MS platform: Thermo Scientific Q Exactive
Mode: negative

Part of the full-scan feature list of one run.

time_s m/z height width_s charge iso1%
104 156.990 1.1e5 41 - -
116 273.127 5.8e5 8 2 26
116 498.929 1.9e5 10 - -
117 259.111 3.3e5 7 - -
117 98.949 3.3e5 16 - -
117 500.101 1.8e5 8 1 27
117 321.043 2.1e5 8 1 16
117 100.946 1.2e5 15 - -
118 308.639 1.9e5 7 - -
118 307.129 1.4e5 9 2 34
118 302.137 1.3e5 6 2 36
118 295.631 1.2e5 6 - -
119 295.129 3.5e5 6 - -
119 308.137 5.5e5 8 - -
119 305.049 4.7e5 12 1 16
120 217.976 6.1e5 14 1 18
120 421.226 5.3e5 10 1 21
120 288.122 3.7e5 8 2 33
120 287.114 1.7e5 7 2 27
120 307.111 1.4e5 12 - -
120 302.119 1.1e5 11 2 33
120 281.124 6.0e5 6 2 28
120 490.280 1.6e5 12 - -
120 279.163 1.5e5 9 - -
120 337.205 1.3e5 9 - -
120 239.997 5.5e5 16 - -
120 289.129 4.9e5 7 2 27
120 295.111 3.4e5 8 2 32
120 307.194 2.5e5 9 - -
120 215.997 1.7e5 14 - -
120 294.122 1.2e5 15 - -
121 309.174 1.8e5 10 1 22
121 489.277 5.0e5 13 - -
121 315.127 3.2e5 7 2 37
121 465.303 1.4e5 11 1 37
121 310.135 1.6e5 11 - -
121 535.281 1.5e5 7 1 38
122 250.144 5.3e5 9 - -
122 294.104 1.1e5 9 - -
122 485.282 7.8e5 8 1 28
122 281.059 4.1e5 6 2 26
122 301.129 3.3e5 11 - -
122 547.282 1.6e5 7 1 42
122 481.298 1.6e5 9 - -
122 623.343 1.3e5 6 - -
122 353.215 1.1e5 9 - -
122 353.200 1.1e5 10 1 20
122 168.989 1.1e5 7 - -
123 309.127 2.8e5 11 - -
123 267.109 1.8e5 6 2 23
123 637.359 1.6e5 6 1 42
123 417.210 2.0e5 8 - -
123 314.168 1.4e5 9 - -
123 373.168 1.3e5 8 - -
123 316.134 4.7e5 10 2 36
124 315.136 1.9e5 8 - -
124 183.010 1.4e5 7 - -
124 299.158 1.1e5 7 - -
124 296.119 7.0e5 8 - -
124 327.190 2.9e5 9 - -
124 303.127 2.3e5 10 - -
124 249.149 1.5e5 7 - -
125 313.164 7.6e5 8 - -
125 308.119 5.0e5 6 2 37
125 483.168 4.5e5 16 1 32
125 283.110 3.3e5 7 - -
125 309.153 2.0e5 7 1 22
125 316.116 1.5e5 9 2 35
125 337.184 1.2e5 8 1 25
125 323.168 1.8e5 8 1 23
125 309.628 1.1e5 9 - -
125 296.621 2.1e5 8 - -
125 299.629 1.8e5 6 - -
125 297.628 1.4e5 17 - -
126 304.135 1.4e5 7 2 42
126 537.324 1.2e5 6 1 35
126 323.124 2.2e5 6 2 32
126 653.300 1.6e5 7 - -
126 201.022 1.5e5 15 - -
126 339.044 1.9e5 12 1 22
127 286.116 2.1e5 6 - -
127 497.293 1.6e5 10 1 28
127 321.174 2.8e5 6 1 18
127 172.991 8.6e5 15 - -
127 291.614 8.6e5 5 2 36
127 324.132 2.8e5 9 2 30
127 243.992 2.7e5 11 - -
127 105.920 2.2e5 15 - -
127 840.489 1.2e5 6 - -
127 317.212 1.1e5 5 - -
128 841.500 1.3e5 6 1 52
128 247.082 1.0e5 6 - -
128 285.614 7.3e5 6 - -
128 865.501 7.2e5 7 1 56
128 341.179 1.3e5 7 1 19
128 103.921 1.1e5 14 - -
128 280.612 4.9e5 6 2 34
128 223.134 3.5e5 6 1 17
128 839.485 1.9e5 6 - -
128 287.619 1.2e5 5 - -
128 297.243 1.2e5 6 - -
129 268.997 2.2e5 9 - -
129 560.235 1.4e5 6 1 29
129 239.013 4.3e5 8 1 9
129 269.212 1.9e5 6 1 19
129 298.072 1.4e5 9 - -
129 297.127 4.3e5 17 - -
129 217.017 1.5e5 8 - -
129 229.181 1.3e5 5 - -
130 373.180 5.0e5 5 1 29
130 257.176 2.5e5 5 1 17
130 434.237 1.5e5 6 1 38
130 432.221 8.6e5 5 1 26
130 303.109 3.4e5 7 2 40
130 179.038 3.3e5 31 - -
130 495.278 1.6e5 6 - -
130 290.083 1.5e5 5 - -
130 183.175 1.2e5 5 - -
131 262.095 1.6e5 5 - -
131 451.273 1.5e5 5 - -
131 551.267 1.5e5 7 - -
131 255.087 5.7e5 5 2 25
131 279.108 3.6e5 8 - -
131 307.627 2.8e5 7 2 30
131 281.619 1.5e5 5 - -
131 511.182 1.4e5 6 1 25
131 282.020 1.2e5 5 - -
131 249.078 4.5e5 5 2 30
132 209.118 1.7e5 5 - -
132 203.002 1.2e5 12 - -
132 483.151 2.2e5 5 1 28
132 304.117 1.3e5 13 2 32
132 387.160 1.3e5 5 1 24
132 354.174 1.1e5 6 - -
133 234.064 1.8e5 5 2 28
133 356.190 1.1e5 5 - -
133 239.129 2.3e5 6 1 13
134 247.072 1.6e5 6 2 30
134 207.012 2.9e5 8 1 13
135 513.288 2.0e5 12 - -
135 450.301 1.9e5 6 1 30
135 474.301 1.2e5 5 1 34
135 406.242 1.0e5 6 1 31
135 213.012 1.1e5 6 2 29
136 301.627 2.2e5 8 - -
136 221.083 1.4e5 6 - -
136 313.238 1.1e5 5 - -
136 137.024 1.7e5 7 - -
136 343.169 1.5e5 8 1 30
137 430.332 4.0e5 5 1 29
137 308.635 2.9e5 7 - -
137 428.317 1.9e5 5 1 33
137 440.316 1.4e5 5 - -
137 358.241 1.2e5 4 - -
137 389.175 1.2e5 6 - -
137 269.118 1.4e5 6 - -
137 246.007 2.6e5 12 - -
137 297.108 1.5e5 5 - -
138 94.980 7.1e5 15 - -
138 416.316 2.5e5 5 - -
138 300.619 2.3e5 11 - -
138 271.228 2.0e5 5 1 20
138 181.087 1.9e5 8 - -
138 300.087 1.2e5 5 - -
138 76.970 1.1e5 13 - -
138 592.224 8.7e5 9 - -
138 426.301 3.9e5 5 1 33
138 402.300 4.4e5 5 1 31
138 430.184 2.3e5 6 1 32
138 171.012 1.8e5 5 - -
138 525.251 1.3e5 6 - -
138 386.273 1.2e5 5 - -
138 124.991 1.1e5 10 - -
138 637.282 1.0e5 7 1 47
139 396.348 7.5e5 4 1 27
139 769.501 4.1e5 5 1 45
139 392.316 3.6e5 5 1 30
139 423.220 2.8e5 5 1 25
139 382.332 2.5e5 3 1 20
139 394.332 2.5e5 5 1 31
139 277.145 1.7e5 9 - -
139 255.211 1.5e5 3 - -
139 276.127 1.4e5 4 - -
139 465.267 1.2e5 4 - -
139 473.257 1.1e5 3 - -
139 270.008 1.1e5 9 - -
139 417.320 1.0e5 4 - -
139 312.132 1.9e5 4 2 29
139 473.164 1.5e5 6 - -
139 529.283 1.2e5 9 - -
139 360.200 5.9e5 4 - -
139 363.209 3.9e5 6 - -
139 339.216 2.8e5 5 1 25
139 232.023 1.4e5 5 - -
139 364.329 1.4e5 3 - -
139 275.593 1.2e5 4 - -
140 368.316 4.5e5 5 1 30
140 325.216 2.8e5 8 - -
140 169.087 2.3e5 4 - -
140 168.066 1.2e5 4 - -
